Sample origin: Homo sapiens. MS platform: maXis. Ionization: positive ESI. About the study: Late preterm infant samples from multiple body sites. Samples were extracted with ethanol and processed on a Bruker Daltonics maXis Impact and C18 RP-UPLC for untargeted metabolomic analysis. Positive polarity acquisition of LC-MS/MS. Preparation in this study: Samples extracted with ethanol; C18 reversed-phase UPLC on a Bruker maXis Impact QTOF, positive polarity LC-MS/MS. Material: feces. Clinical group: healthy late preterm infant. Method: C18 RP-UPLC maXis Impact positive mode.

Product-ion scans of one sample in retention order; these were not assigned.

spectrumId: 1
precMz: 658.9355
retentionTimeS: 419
peakList:
- [89.0621, 50]
- [121.0677, 29]
- [133.0890, 100]
- [144.0809, 25]
- [165.0940, 21]
- [177.1161, 42]
- [247.2113, 62]
- [291.2385, 48]
- [407.2150, 23]
- [451.2420, 23]

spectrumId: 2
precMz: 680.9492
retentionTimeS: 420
peakList:
- [89.0623, 10]
- [133.0896, 16]
- [144.0812, 6]
- [177.1171, 12]
- [247.2114, 13]
- [291.2386, 8]
- [337.1126, 49]
- [338.1154, 8]
- [365.1451, 100]
- [366.1477, 18]

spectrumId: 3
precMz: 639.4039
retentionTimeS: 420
peakList:
- [89.0627, 5]
- [133.0889, 9]
- [144.0807, 4]
- [177.1157, 4]
- [247.2122, 6]
- [291.2389, 4]
- [636.3915, 11]
- [636.8938, 8]
- [637.3953, 3]
- [639.3992, 100]

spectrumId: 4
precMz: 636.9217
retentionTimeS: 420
peakList:
- [89.0621, 69]
- [121.0663, 38]
- [133.0888, 100]
- [144.0797, 34]
- [166.0948, 27]
- [177.1163, 55]
- [247.2123, 86]
- [291.2385, 64]
- [407.2135, 26]
- [451.2417, 43]

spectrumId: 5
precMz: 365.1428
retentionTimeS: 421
peakList:
- [131.0010, 5]
- [160.9955, 5]
- [215.0293, 14]
- [243.1007, 8]
- [275.1619, 8]
- [293.1691, 5]
- [365.1429, 100]

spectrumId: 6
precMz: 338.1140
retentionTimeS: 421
peakList:
- [105.0339, 15]
- [149.0166, 23]
- [149.0614, 12]
- [197.0170, 21]
- [215.0262, 19]
- [227.0883, 14]
- [283.1540, 12]
- [338.1154, 100]

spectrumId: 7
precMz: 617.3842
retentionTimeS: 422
peakList:
- [89.0623, 6]
- [133.0888, 9]
- [144.0807, 5]
- [177.1147, 4]
- [247.2105, 6]
- [291.2351, 4]
- [540.0154, 10]
- [614.3771, 12]
- [614.8765, 9]
- [617.3824, 100]

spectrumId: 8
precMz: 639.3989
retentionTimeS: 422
peakList:
- [89.0620, 5]
- [133.0885, 9]
- [177.1147, 5]
- [247.2105, 7]
- [291.2353, 4]
- [407.2108, 3]
- [636.3866, 9]
- [636.8890, 6]
- [637.3909, 4]
- [639.3965, 100]

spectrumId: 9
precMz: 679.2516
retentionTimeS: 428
peakList:
- [337.1039, 51]
- [338.1080, 9]
- [365.1357, 100]
- [366.1392, 22]
- [367.1421, 4]

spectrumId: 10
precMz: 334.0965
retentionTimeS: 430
peakList:
- [105.0340, 37]
- [149.0591, 100]
- [150.0632, 11]
- [179.0007, 4]
- [197.0121, 6]
- [215.0226, 12]

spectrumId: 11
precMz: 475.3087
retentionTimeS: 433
peakList:
- [89.0580, 8]
- [133.0857, 15]
- [177.1112, 6]
- [303.1821, 6]
- [333.1861, 5]
- [472.2986, 15]
- [472.8025, 32]
- [473.2997, 6]
- [473.3428, 19]
- [475.3077, 100]

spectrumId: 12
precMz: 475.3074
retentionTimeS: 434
peakList:
- [89.0604, 6]
- [133.0860, 6]
- [149.0580, 6]
- [177.1119, 7]
- [251.0832, 7]
- [472.2988, 25]
- [472.7999, 30]
- [473.3024, 10]
- [473.3440, 64]
- [475.3062, 100]

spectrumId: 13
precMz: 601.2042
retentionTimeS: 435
peakList:
- [133.0858, 7]
- [233.0779, 17]
- [234.0826, 4]
- [365.1376, 4]
- [381.0938, 20]
- [382.0980, 5]
- [407.0576, 6]
- [479.1675, 13]
- [480.1659, 4]
- [601.2049, 100]

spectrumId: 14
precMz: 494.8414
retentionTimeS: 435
peakList:
- [89.0603, 68]
- [124.0819, 34]
- [133.0844, 100]
- [144.0770, 39]
- [177.1125, 62]
- [215.0199, 37]
- [221.1386, 39]
- [267.0528, 37]
- [303.1811, 35]
- [333.1869, 42]

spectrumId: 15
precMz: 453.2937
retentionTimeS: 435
peakList:
- [80.0554, 5]
- [89.0600, 10]
- [133.0849, 12]
- [149.0600, 6]
- [177.1099, 7]
- [215.0220, 6]
- [450.2856, 41]
- [450.7865, 20]
- [451.2851, 7]
- [453.2950, 100]

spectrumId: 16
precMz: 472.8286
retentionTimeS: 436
peakList:
- [85.1034, 30]
- [89.0605, 47]
- [133.0861, 100]
- [144.0765, 45]
- [149.0590, 28]
- [177.1119, 59]
- [261.1216, 22]
- [285.0614, 23]
- [450.7870, 23]

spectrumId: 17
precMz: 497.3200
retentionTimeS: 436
peakList:
- [89.0582, 6]
- [133.0841, 6]
- [215.0252, 5]
- [333.1903, 3]
- [340.2247, 3]
- [494.3061, 14]
- [494.5620, 3]
- [494.8154, 13]
- [497.3195, 100]

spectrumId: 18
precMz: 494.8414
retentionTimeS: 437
peakList:
- [89.0601, 100]
- [105.0358, 26]
- [133.0855, 46]
- [197.0101, 30]
- [215.0215, 40]
- [221.1401, 24]
- [475.1222, 30]
- [492.2948, 49]

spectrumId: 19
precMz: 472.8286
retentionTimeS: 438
peakList:
- [89.0627, 46]
- [133.0835, 100]
- [144.0777, 32]
- [177.1129, 33]
- [197.0135, 36]
- [277.0950, 43]
- [450.2904, 34]

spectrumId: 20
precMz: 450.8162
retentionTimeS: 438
peakList:
- [133.0871, 78]
- [149.0614, 100]
- [177.1130, 69]
- [197.0127, 95]
- [215.0214, 79]
- [251.0745, 72]
- [285.0643, 64]
- [337.1066, 55]
- [407.0546, 70]
- [428.2771, 64]

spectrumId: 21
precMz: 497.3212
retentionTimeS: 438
peakList:
- [89.0584, 6]
- [133.0842, 5]
- [177.1139, 6]
- [285.0672, 5]
- [289.1604, 6]
- [333.1899, 4]
- [494.3110, 21]
- [494.8119, 12]
- [495.3171, 4]
- [497.3206, 100]

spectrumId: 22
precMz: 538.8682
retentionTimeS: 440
peakList:
- [89.0597, 52]
- [133.0850, 100]
- [144.0760, 32]
- [177.1122, 35]
- [233.0727, 18]
- [277.0926, 20]
- [289.1640, 19]
- [365.1355, 20]
- [536.3301, 42]

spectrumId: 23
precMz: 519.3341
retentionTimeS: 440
peakList:
- [89.0615, 6]
- [133.0855, 5]
- [144.0763, 3]
- [177.1117, 3]
- [419.2295, 2]
- [516.3254, 13]
- [516.8220, 12]
- [517.2559, 3]
- [517.3708, 70]
- [519.3347, 100]

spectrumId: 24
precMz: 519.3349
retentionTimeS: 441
peakList:
- [89.0607, 6]
- [516.3215, 5]
- [516.8250, 7]
- [517.3711, 100]
- [519.3328, 54]

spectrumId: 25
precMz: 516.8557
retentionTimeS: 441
peakList:
- [89.0614, 58]
- [133.0844, 83]
- [144.0760, 49]
- [177.1128, 100]
- [327.1760, 26]
- [333.1880, 29]
- [514.3029, 40]
- [515.3209, 31]

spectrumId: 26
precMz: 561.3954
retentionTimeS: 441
peakList:
- [133.0843, 3]
- [177.1132, 1]
- [333.1901, 1]
- [337.0978, 2]
- [391.0856, 2]
- [392.0854, 1]
- [407.0578, 1]
- [558.3493, 2]
- [559.3455, 1]
- [561.3976, 100]

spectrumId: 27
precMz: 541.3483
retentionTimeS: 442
peakList:
- [89.0619, 7]
- [99.1142, 3]
- [133.0854, 7]
- [177.1111, 6]
- [337.1022, 4]
- [377.2156, 4]
- [538.3364, 16]
- [538.8353, 8]
- [539.3440, 5]
- [541.3467, 100]

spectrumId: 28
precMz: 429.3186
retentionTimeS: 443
peakList:
- [85.0301, 3]
- [105.0328, 2]
- [149.0600, 2]
- [215.0238, 2]
- [251.0784, 2]
- [406.2583, 1]
- [407.0571, 2]
- [426.3596, 3]
- [427.3611, 2]
- [429.3183, 100]

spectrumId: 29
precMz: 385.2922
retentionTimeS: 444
peakList:
- [149.0597, 2]
- [163.0257, 3]
- [179.0036, 2]
- [215.0215, 5]
- [233.0703, 4]
- [251.0775, 6]
- [277.0963, 6]
- [285.0617, 3]
- [362.2337, 4]
- [385.2926, 100]

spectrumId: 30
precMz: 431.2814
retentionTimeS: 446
peakList:
- [105.0332, 9]
- [149.0606, 10]
- [215.0236, 16]
- [251.0820, 7]
- [407.0563, 14]
- [428.2738, 16]
- [428.7713, 18]
- [429.2711, 9]
- [429.3204, 100]
- [431.2793, 22]

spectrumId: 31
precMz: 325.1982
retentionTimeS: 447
peakList:
- [149.0110, 4]
- [149.0581, 5]
- [179.0006, 5]
- [197.0144, 7]
- [215.0201, 16]
- [269.1346, 8]
- [310.3145, 6]
- [325.1989, 100]

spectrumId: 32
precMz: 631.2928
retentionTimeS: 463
peakList:
- [177.1096, 11]
- [261.1089, 22]
- [317.1776, 63]
- [335.1883, 85]
- [336.1955, 20]
- [337.1110, 19]
- [409.1282, 19]
- [507.2025, 11]
- [629.2377, 100]
- [631.2925, 95]

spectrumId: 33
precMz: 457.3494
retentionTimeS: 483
peakList:
- [105.0348, 3]
- [149.0603, 8]
- [285.0619, 3]
- [337.1038, 6]
- [339.2145, 3]
- [421.3481, 5]
- [435.0891, 3]
- [437.3453, 4]
- [455.3477, 17]
- [457.3487, 100]

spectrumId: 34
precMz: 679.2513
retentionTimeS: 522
peakList:
- [337.1047, 49]
- [338.1072, 8]
- [365.1357, 100]
- [366.1398, 23]

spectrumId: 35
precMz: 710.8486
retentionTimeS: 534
peakList:
- [108.0863, 6]
- [117.0904, 13]
- [137.1075, 7]
- [157.1228, 9]
- [175.1321, 15]
- [186.1248, 5]
- [337.1045, 29]
- [365.1353, 100]
- [366.1404, 29]
- [447.2932, 7]

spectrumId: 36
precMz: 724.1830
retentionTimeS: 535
peakList:
- [117.0907, 46]
- [337.1026, 100]
- [438.2854, 48]
- [447.3012, 44]
- [496.3353, 54]
- [525.3583, 45]
- [542.4980, 45]
- [563.3782, 53]
- [621.4180, 87]
- [666.4940, 46]

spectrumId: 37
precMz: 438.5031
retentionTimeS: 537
peakList:
- [186.2251, 3]
- [235.1720, 3]
- [287.2314, 6]
- [438.5054, 100]

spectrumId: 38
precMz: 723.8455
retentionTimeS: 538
peakList:
- [115.0767, 51]
- [117.0912, 66]
- [186.1228, 44]
- [337.1026, 45]
- [338.1057, 44]
- [438.2886, 100]
- [447.2973, 65]
- [467.3116, 74]
- [563.3732, 53]
- [621.4230, 48]

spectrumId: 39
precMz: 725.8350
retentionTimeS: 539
peakList:
- [337.0999, 9]
- [389.2571, 9]
- [409.2668, 11]
- [438.2883, 8]
- [447.2928, 7]
- [467.3087, 10]
- [505.3343, 9]
- [563.3767, 7]
- [679.4604, 6]
- [725.8331, 100]

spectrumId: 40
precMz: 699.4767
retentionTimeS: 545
peakList:
- [117.0915, 11]
- [157.1228, 6]
- [175.1316, 12]
- [184.0726, 100]
- [186.1250, 10]
- [337.1092, 16]
- [365.1407, 8]
- [699.4789, 76]

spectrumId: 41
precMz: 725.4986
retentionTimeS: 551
peakList:
- [117.0910, 7]
- [380.2460, 9]
- [409.2696, 7]
- [438.2906, 8]
- [447.2937, 7]
- [467.3101, 8]
- [496.3324, 8]
- [505.3325, 10]
- [621.4181, 9]
- [725.5002, 100]

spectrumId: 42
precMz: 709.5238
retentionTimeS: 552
peakList:
- [108.0874, 16]
- [115.0746, 8]
- [117.0897, 14]
- [137.1071, 14]
- [166.1280, 8]
- [175.1330, 19]
- [233.1739, 11]
- [337.1044, 10]
- [365.1360, 100]
- [366.1385, 19]

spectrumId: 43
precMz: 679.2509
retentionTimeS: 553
peakList:
- [337.1039, 48]
- [338.1083, 9]
- [365.1360, 100]
- [366.1390, 20]
- [367.1408, 3]

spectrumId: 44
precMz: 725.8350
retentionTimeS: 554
peakList:
- [117.0907, 7]
- [389.2512, 7]
- [409.2699, 8]
- [438.2878, 8]
- [447.2904, 8]
- [467.3075, 8]
- [505.3334, 7]
- [621.4236, 7]
- [679.4623, 6]
- [725.8334, 100]

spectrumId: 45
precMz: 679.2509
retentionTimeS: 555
peakList:
- [337.1051, 55]
- [338.1077, 11]
- [365.1360, 100]
- [366.1390, 25]
- [367.1420, 4]

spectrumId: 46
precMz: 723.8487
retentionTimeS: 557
peakList:
- [175.1330, 68]
- [337.1075, 76]
- [409.2673, 75]
- [438.2867, 79]
- [447.2937, 100]
- [467.3066, 79]
- [496.3281, 75]
- [563.3797, 72]
- [621.4213, 74]
- [679.4658, 66]

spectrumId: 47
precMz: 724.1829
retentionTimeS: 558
peakList:
- [117.0910, 71]
- [337.1053, 63]
- [380.2433, 47]
- [409.2691, 68]
- [438.2911, 64]
- [438.7845, 48]
- [447.2959, 71]
- [467.3090, 100]
- [563.3748, 63]
- [621.4164, 59]

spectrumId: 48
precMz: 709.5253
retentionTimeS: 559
peakList:
- [87.0444, 11]
- [108.0855, 22]
- [117.0907, 25]
- [137.1060, 11]
- [157.1223, 15]
- [175.1316, 20]
- [233.1752, 14]
- [337.1047, 16]
- [365.1358, 100]
- [366.1401, 23]

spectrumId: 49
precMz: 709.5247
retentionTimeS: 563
peakList:
- [99.0804, 12]
- [108.0854, 20]
- [115.0745, 12]
- [117.0905, 30]
- [137.1066, 16]
- [157.1219, 16]
- [175.1322, 19]
- [337.1058, 17]
- [365.1347, 100]
- [366.1420, 21]

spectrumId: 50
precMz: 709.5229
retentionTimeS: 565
peakList:
- [108.0852, 23]
- [115.0756, 9]
- [117.0907, 20]
- [137.1056, 12]
- [157.1224, 10]
- [166.1277, 10]
- [175.1324, 16]
- [233.1746, 14]
- [365.1362, 100]
- [366.1411, 23]

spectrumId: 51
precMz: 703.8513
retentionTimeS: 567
peakList:
- [87.0449, 10]
- [108.0866, 13]
- [117.0911, 35]
- [157.1224, 10]
- [175.1334, 31]
- [184.0727, 62]
- [233.1743, 11]
- [337.1028, 15]
- [365.1353, 100]
- [366.1392, 13]

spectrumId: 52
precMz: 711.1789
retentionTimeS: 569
peakList:
- [108.0855, 69]
- [115.0761, 45]
- [117.0914, 100]
- [137.1065, 29]
- [157.1219, 39]
- [175.1318, 55]
- [233.1743, 43]
- [365.1361, 88]
- [366.1368, 58]
- [447.2936, 41]

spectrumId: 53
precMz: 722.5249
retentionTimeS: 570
peakList:
- [175.1312, 65]
- [409.2671, 100]
- [438.2899, 79]
- [447.2910, 68]
- [467.3107, 90]
- [496.3285, 78]
- [525.3521, 64]
- [554.3704, 65]
- [621.4176, 64]
- [679.4651, 65]

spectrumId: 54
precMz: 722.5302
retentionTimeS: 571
peakList:
- [409.2674, 67]
- [438.2855, 71]
- [438.7856, 67]
- [447.2894, 73]
- [467.3089, 92]
- [467.8159, 77]
- [496.3291, 100]
- [505.3350, 86]
- [621.4185, 75]
- [679.4581, 66]

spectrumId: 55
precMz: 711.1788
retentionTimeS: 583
peakList:
- [99.0809, 22]
- [108.0853, 35]
- [117.0918, 50]
- [137.1072, 39]
- [157.1218, 27]
- [175.1322, 39]
- [233.1730, 23]
- [365.1349, 100]
- [366.1405, 59]
- [505.3348, 27]

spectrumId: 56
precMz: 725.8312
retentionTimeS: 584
peakList:
- [117.0905, 10]
- [175.1309, 5]
- [389.2497, 5]
- [409.2643, 6]
- [438.2894, 5]
- [447.2935, 10]
- [496.3333, 5]
- [505.3349, 6]
- [621.4182, 6]
- [725.8365, 100]

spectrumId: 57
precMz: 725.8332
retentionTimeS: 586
peakList:
- [99.0819, 5]
- [117.0910, 7]
- [175.1304, 6]
- [389.2490, 7]
- [409.2657, 6]
- [447.2917, 6]
- [467.3075, 6]
- [496.3287, 8]
- [679.4589, 6]
- [725.8345, 100]

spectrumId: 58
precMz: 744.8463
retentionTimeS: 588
peakList:
- [157.1046, 9]
- [175.1315, 10]
- [337.1016, 16]
- [380.2372, 12]
- [438.2913, 9]
- [467.3084, 15]
- [496.3288, 13]
- [505.3314, 9]
- [737.5045, 11]
- [744.8461, 100]

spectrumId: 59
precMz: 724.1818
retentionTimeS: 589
peakList:
- [117.0909, 100]
- [175.1336, 69]
- [380.2505, 62]
- [389.2505, 62]
- [409.2647, 62]
- [438.2887, 89]
- [447.2883, 65]
- [467.3100, 85]
- [496.3277, 60]
- [505.3398, 71]

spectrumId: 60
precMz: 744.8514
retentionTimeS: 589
peakList:
- [337.1046, 11]
- [409.2666, 9]
- [438.2884, 16]
- [438.7811, 9]
- [447.2954, 10]
- [467.3092, 11]
- [496.3312, 9]
- [679.4538, 11]
- [737.5083, 11]
- [744.8480, 100]
